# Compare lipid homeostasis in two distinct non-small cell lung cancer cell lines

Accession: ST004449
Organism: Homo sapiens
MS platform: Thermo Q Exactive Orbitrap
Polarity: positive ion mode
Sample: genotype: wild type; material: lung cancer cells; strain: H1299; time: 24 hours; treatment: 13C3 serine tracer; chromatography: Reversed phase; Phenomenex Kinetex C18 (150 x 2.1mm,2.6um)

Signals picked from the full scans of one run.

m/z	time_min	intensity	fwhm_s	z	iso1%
556.825	1.78	1.9e5	17	-	-
473.953	1.78	1.9e5	9	-	-
586.881	1.78	1.7e5	7	-	-
460.845	1.79	1.2e6	22	-	-
381.079	1.79	8.8e5	25	-	-
540.851	1.79	7.5e5	22	-	-
409.271	1.79	7.1e5	67	-	-
706.855	1.79	5.1e5	19	-	-
274.964	1.79	4.7e5	24	-	-
413.266	1.79	4.5e5	31	-	-
332.001	1.79	2.7e5	19	-	-
392.017	1.79	2.7e5	27	-	-
414.041	1.79	2.6e5	29	-	-
497.005	1.79	2.5e5	14	-	-
411.926	1.79	2.4e5	18	-	-
415.002	1.79	2.3e5	19	-	-
579.008	1.79	2.3e5	10	-	-
391.950	1.79	2.3e5	15	-	-
326.030	1.79	2.1e5	31	-	-
452.775	1.79	2.0e5	18	-	-
380.839	1.79	2.0e5	14	-	-
534.778	1.79	1.9e5	10	-	-
390.051	1.79	1.9e5	4	-	-
407.127	1.79	1.9e5	8	-	-
558.822	1.79	1.8e5	12	-	-
331.002	1.80	1.2e6	23	-	-
564.896	1.80	1.1e6	17	-	-
458.848	1.80	1.1e6	22	-	-
278.899	1.80	7.0e5	18	-	-
622.854	1.80	6.1e5	18	-	-
624.851	1.80	5.9e5	19	-	-
577.011	1.80	5.5e5	21	-	-
740.769	1.80	4.8e5	19	-	-
346.976	1.80	4.6e5	18	-	-
354.024	1.80	3.9e5	17	-	-
517.974	1.80	3.2e5	21	-	-
634.970	1.80	3.1e5	20	-	-
463.015	1.80	2.9e5	25	-	-
716.973	1.80	2.5e5	12	-	-
384.015	1.80	2.5e5	22	-	-
311.983	1.80	2.0e5	9	-	-
382.057	1.80	1.9e5	10	-	-
258.069	1.80	1.9e5	17	-	-
290.938	1.80	1.9e5	13	-	-
582.867	1.80	1.8e5	4	-	-
418.861	1.80	1.7e5	16	-	-
259.965	1.80	1.6e5	4	-	-
285.996	1.81	6.2e5	37	-	-
495.008	1.81	6.0e5	24	-	-
500.864	1.81	3.8e5	12	-	-
390.957	1.81	3.5e5	23	-	-
656.768	1.81	3.0e5	18	-	-
610.925	1.81	2.9e5	24	-	-
281.089	1.81	2.9e5	14	-	-
446.919	1.81	2.9e5	26	-	-
324.103	1.81	2.4e5	28	-	-
523.977	1.81	2.2e5	18	-	-
698.784	1.81	2.0e5	13	-	-
324.928	1.81	2.0e5	4	-	-
486.938	1.81	1.9e5	9	-	-
525.881	1.81	1.8e5	17	-	-
405.971	1.81	1.8e5	7	-	-
498.867	1.82	4.0e5	16	-	-
398.031	1.82	2.5e5	17	-	-
552.916	1.82	2.3e5	25	-	-
469.919	1.82	2.3e5	24	-	-
264.923	1.82	2.3e5	17	-	-
670.881	1.82	2.2e5	19	-	-
708.852	1.82	2.1e5	13	-	-
495.927	1.82	1.9e5	12	-	-
630.024	1.82	1.9e5	19	-	-
744.877	1.82	1.6e5	5	-	-
736.972	1.83	1.3e6	21	-	-
400.889	1.83	1.2e6	21	-	-
484.890	1.83	1.1e6	22	-	-
348.012	1.83	7.0e5	25	-	-
704.858	1.83	5.5e5	15	-	-
261.931	1.83	3.7e5	23	-	-
655.973	1.83	3.7e5	18	-	-
435.971	1.83	3.2e5	26	-	-
286.016	1.83	3.1e5	21	-	-
292.876	1.83	2.9e5	12	-	-
460.015	1.83	2.9e5	25	-	-
672.940	1.83	2.9e5	16	-	-
486.887	1.83	2.6e5	15	-	-
378.012	1.83	2.5e5	16	-	-
261.131	1.83	2.4e5	24	-	-
404.884	1.83	1.8e5	12	-	-
712.928	1.84	1.2e6	23	-	-
632.922	1.84	1.0e6	24	-	-
402.887	1.84	8.5e5	22	-	-
338.118	1.84	6.4e5	30	-	-
680.813	1.84	4.0e5	21	-	-
324.041	1.84	3.0e5	30	-	-
317.030	1.84	2.6e5	14	-	-
320.064	1.84	2.4e5	10	-	-
425.957	1.84	2.0e5	12	-	-
415.995	1.84	1.8e5	15	-	-
254.983	1.84	1.7e5	24	-	-
313.999	1.84	1.7e5	3	-	-
599.977	1.84	1.7e5	8	-	-
449.953	1.84	1.5e5	4	-	-
656.966	1.84	6.8e5	20	-	-
566.893	1.84	6.5e5	20	-	-
409.963	1.84	6.2e5	25	-	-
728.902	1.84	5.6e5	17	-	-
648.896	1.84	5.2e5	17	-	-
284.009	1.84	5.0e5	18	-	-
377.106	1.84	2.7e5	13	-	-
318.024	1.84	2.5e5	18	-	-
640.825	1.84	2.2e5	15	-	-
442.905	1.84	2.2e5	16	-	-
426.931	1.85	8.7e5	21	-	-
480.034	1.85	3.0e5	21	-	-
252.857	1.85	2.9e5	19	-	-
604.914	1.85	2.8e5	16	-	-
549.926	1.85	2.7e5	13	-	-
737.976	1.85	2.6e5	18	-	-
344.928	1.85	2.5e5	23	-	-
456.040	1.85	2.2e5	13	-	-
410.275	1.85	1.8e5	46	-	-
447.969	1.85	1.7e5	8	-	-
646.899	1.86	7.2e5	19	-	-
714.925	1.86	7.1e5	24	-	-
464.117	1.86	6.1e5	16	-	-
273.043	1.86	5.7e5	25	-	-
440.908	1.86	4.5e5	19	-	-
467.922	1.86	3.8e5	23	-	-
450.002	1.86	3.2e5	24	-	-
659.015	1.86	2.8e5	18	-	-
599.015	1.86	2.8e5	19	-	-
562.037	1.86	2.7e5	18	-	-
580.870	1.86	2.6e5	18	-	-
443.062	1.86	2.5e5	13	-	-
417.137	1.86	1.8e5	7	-	-
543.132	1.86	1.7e5	8	-	-
289.017	1.86	1.6e5	12	-	-
575.967	1.86	1.5e5	6	-	-
720.831	1.86	1.5e5	6	-	-
473.125	1.86	1.5e5	4	-	-
588.940	1.87	1.2e6	21	-	-
537.195	1.87	9.2e5	12	1	18
491.967	1.87	7.3e5	19	-	-
342.931	1.87	7.2e5	24	-	-
342.030	1.87	6.0e5	17	-	-
392.105	1.87	5.5e5	13	-	-
421.132	1.87	4.7e5	16	-	-
314.983	1.87	4.5e5	17	-	-
738.969	1.87	4.4e5	22	-	-
680.017	1.87	3.9e5	17	-	-
730.899	1.87	3.8e5	17	-	-
554.964	1.87	3.4e5	25	-	-
422.075	1.87	3.1e5	19	-	-
408.059	1.87	3.0e5	21	-	-
467.153	1.87	2.9e5	13	-	-
420.054	1.87	2.4e5	11	-	-
328.035	1.88	9.6e5	21	-	-
542.848	1.88	6.8e5	23	-	-
374.056	1.88	5.1e5	21	-	-
573.970	1.88	4.9e5	28	-	-
427.089	1.88	4.0e5	14	-	-
449.147	1.88	3.3e5	14	-	-
425.937	1.88	2.6e5	16	-	-
537.992	1.88	2.4e5	15	-	-
438.971	1.88	2.0e5	6	-	-
375.065	1.88	2.0e5	12	-	-
722.828	1.88	2.0e5	10	-	-
692.680	1.88	1.9e5	3	-	-
354.092	1.88	1.8e5	7	-	-
520.974	1.88	1.7e5	20	-	-
422.875	1.88	1.7e5	12	-	-
497.998	1.88	1.7e5	15	-	-
298.025	1.89	6.5e5	21	-	-
590.937	1.89	4.4e5	18	-	-
522.911	1.89	4.1e5	19	-	-
631.928	1.89	2.7e5	18	-	-
344.009	1.89	2.7e5	15	-	-
510.982	1.89	2.1e5	14	-	-
654.068	1.89	2.0e5	13	-	-
664.870	1.89	1.6e5	9	-	-
302.074	1.90	1.4e6	14	-	-
574.963	1.90	1.1e6	28	-	-
433.168	1.90	7.7e5	15	-	-
519.053	1.90	6.4e5	16	-	-
359.091	1.90	4.0e5	10	-	-
295.025	1.90	3.3e5	16	-	-
542.018	1.90	2.6e5	16	-	-
626.848	1.90	2.6e5	17	-	-
350.012	1.90	2.2e5	18	-	-
556.050	1.90	2.2e5	17	-	-
390.051	1.90	2.1e5	7	-	-
592.985	1.90	1.9e5	9	-	-
616.781	1.90	1.7e5	5	-	-
564.585	1.90	1.7e5	13	-	-
612.149	1.90	1.7e5	6	-	-
324.928	1.90	1.6e5	6	-	-
508.934	1.91	8.2e5	20	-	-
271.002	1.91	6.0e5	27	-	-
474.046	1.91	5.3e5	19	-	-
356.045	1.91	5.2e5	17	-	-
